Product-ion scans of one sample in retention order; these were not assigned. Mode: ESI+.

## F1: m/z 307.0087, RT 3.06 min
strong (>30%): 307.0112 127.0839 109.0979 165.0929 121.0101 280.2486 279.0058 112.1019 106.0605 99.0817 110.0470 254.9984
medium (5-30%): 155.0733 164.0793

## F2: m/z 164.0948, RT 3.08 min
strong (>30%): 121.0480 120.0406 164.0949 108.0428 119.0370 94.0352
medium (5-30%): 123.0649 122.0577 107.0442 137.0850 95.0407 105.0291 93.0275 106.0410

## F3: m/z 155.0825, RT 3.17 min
strong (>30%): 127.0918 155.0805
medium (5-30%): 111.0867 110.0570 82.0590 119.0096 99.1003

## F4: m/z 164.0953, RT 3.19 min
strong (>30%): 121.0499 164.0948 120.0449 108.0447 94.0392 119.0369
medium (5-30%): 123.0614 107.0337 122.0544 93.0304 149.0732 109.0389 105.0270 152.0328

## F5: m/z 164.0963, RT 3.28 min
strong (>30%): 164.0962 120.0400 121.0505 122.0559 94.0388 119.0342
medium (5-30%): 108.0481 107.0389 123.0637 93.0294 109.0325 149.0717 106.0372 95.0351

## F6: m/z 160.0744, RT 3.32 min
strong (>30%): 115.0520 130.0599 117.0568
medium (5-30%): 132.0710 117.8966 158.0795 105.0632 104.0538 120.0588 116.0730 131.0638 142.0710 107.0656 128.0819

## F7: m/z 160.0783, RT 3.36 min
strong (>30%): 115.0510 142.0597 130.0633 102.0420 116.0552 117.0459
medium (5-30%): 94.0327 91.0411 129.0402 103.0721 128.0471 132.0970 107.0585 119.0570

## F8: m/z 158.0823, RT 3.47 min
strong (>30%): 115.0525 130.0657
medium (5-30%): 103.0477 117.0602 89.0306 105.0397 132.1038 116.0470 128.0504 115.9382

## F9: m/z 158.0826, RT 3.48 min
strong (>30%): 103.0520 102.0448 115.0550 130.0750 143.0655
medium (5-30%): 118.0820 105.0194 101.9756 131.0573

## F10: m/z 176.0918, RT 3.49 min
strong (>30%): 98.0544 134.0842 116.0669
medium (5-30%): 117.0692 103.0479 104.0503 158.1096 105.0455 119.0367 74.9513 135.8239
weak (<5%): 99.0455

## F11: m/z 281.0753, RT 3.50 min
strong (>30%): 136.0612 119.0337
medium (5-30%): 101.0493 109.0747 137.0577 121.0570 149.0199 138.0582 120.0346 94.0351 113.0232 106.0366 115.0350
weak (<5%): 137.9365

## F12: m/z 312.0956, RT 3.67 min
strong (>30%): 312.0928
medium (5-30%): 106.0593 137.0663 136.0661 168.0779 143.0741 268.9865 270.1059 135.0477 123.0788 291.1482
weak (<5%): 294.0948 293.1222 127.0486

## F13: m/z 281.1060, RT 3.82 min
strong (>30%): 281.1067 123.0794
medium (5-30%): 119.0310 279.0971 138.0780 121.0244 122.0688 94.0406 124.0749 95.0201 99.0244 139.0918 108.0567 264.1562

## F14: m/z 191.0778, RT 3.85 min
strong (>30%): 103.0460 91.0526 107.0429 131.0416 115.0535 121.0541
medium (5-30%): 105.0698 133.0464 93.0440 117.0750 92.0510 106.0257 132.0526 109.0276

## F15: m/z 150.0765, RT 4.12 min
strong (>30%): 107.0444 105.0617
medium (5-30%): 110.5010 107.2489

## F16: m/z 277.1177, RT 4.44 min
strong (>30%): 107.0492 277.1210
medium (5-30%): 108.0545 136.0746 119.0472 114.0493 118.0706 91.0514 275.2327 109.0601
weak (<5%): 116.0543 125.0661 113.0359 96.0614

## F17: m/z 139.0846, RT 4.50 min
strong (>30%): 121.0768 108.0682 122.0778 94.0649
medium (5-30%): 95.0658 93.0443 110.0799 107.0665 109.0696
weak (<5%): 106.0494 92.0849 108.9412

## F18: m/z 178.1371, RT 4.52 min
strong (>30%): 178.1386 108.0757 106.0526 120.0508 103.0545 136.1176 94.0582 130.0644 109.0434 117.0576 134.0692 121.0756
medium (5-30%): 104.0434 111.8398

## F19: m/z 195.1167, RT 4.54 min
strong (>30%): 98.0557
medium (5-30%): 107.0541 121.0653 91.0571 106.0575 103.0530 126.0517 146.0605 99.0690 115.0463 122.0597 139.0257 132.0636 105.0645

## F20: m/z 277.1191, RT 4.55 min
strong (>30%): 277.1207 107.0475
medium (5-30%): 91.0491 108.0414 119.0656 98.0411 117.0435 96.0356 93.0494 94.0580 258.1252 121.0427 138.0647 149.0232

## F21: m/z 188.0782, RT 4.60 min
strong (>30%): 106.0652 97.0081 107.0709 139.0431 170.0634 140.0512 99.0234 138.0390
medium (5-30%): 98.0121 152.0535 112.0222 94.0615 141.0553 142.0497

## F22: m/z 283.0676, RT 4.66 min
strong (>30%): 283.0685 122.0680 123.0857
medium (5-30%): 130.0610 110.0706 265.0432 97.0718 107.0421 99.0388 102.9653 255.1088 95.0743 118.0367 136.0558

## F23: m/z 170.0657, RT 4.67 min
strong (>30%): 106.0653 97.0106 99.0236 110.0477 152.0665 140.0421 144.0690 139.0459 107.0755
medium (5-30%): 100.0183 98.9526

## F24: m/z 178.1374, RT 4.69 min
strong (>30%): 108.0735 106.0608 133.0747 105.0427
medium (5-30%): 94.0596 103.0527 121.1171 120.0639 118.0638 135.0973 95.0636 119.0767 149.1022 136.0608

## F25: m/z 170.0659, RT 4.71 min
strong (>30%): 107.0671 99.0153 127.0409 115.0566 106.0784 100.0703
medium (5-30%): 104.0509 95.0797 153.0478 126.0818 56.9518 141.0490 94.0705 124.8897

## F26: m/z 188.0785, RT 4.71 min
strong (>30%): 106.0636 97.0068 107.0724 99.0232 140.0530 138.0381 170.0636 139.0438
medium (5-30%): 152.0513 94.0626 112.0181 100.0238 113.0324 141.0478

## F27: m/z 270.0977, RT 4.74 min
strong (>30%): 136.0592 130.0664 94.0647 98.0546
medium (5-30%): 135.0943 105.0722 148.0377 91.0504 135.1499 253.0978 99.0843 158.9530 135.0364 119.0349

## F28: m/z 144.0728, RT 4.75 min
strong (>30%): 113.0327 115.0600 116.0580 104.0470 112.0135 90.0465 126.0251
medium (5-30%): 117.0495 122.9004

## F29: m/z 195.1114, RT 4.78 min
strong (>30%): 98.0571
medium (5-30%): 107.0515 99.0563 121.0684 103.0536
weak (<5%): 120.0380 104.0478 119.0598 134.0964 97.0257 94.0649 109.0216 110.0676 91.0489

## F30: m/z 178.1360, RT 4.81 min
strong (>30%): 121.0786 178.1354 97.0709 108.0826 107.0831 117.0565 91.0504 109.0791 94.0601 106.0698
medium (5-30%): 135.0859 131.0579 95.0612 133.0828

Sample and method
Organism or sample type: Bacteria (unidentified marine isolate)
Instrument: micrOTOF-Q II
Sample: medium: A1 liquid medium; extract: ethyl acetate; method: C18 reverse phase, ESI positive, micrOTOF-Q II; insecticidal activity class: C; material: bacterial culture extract
Dataset: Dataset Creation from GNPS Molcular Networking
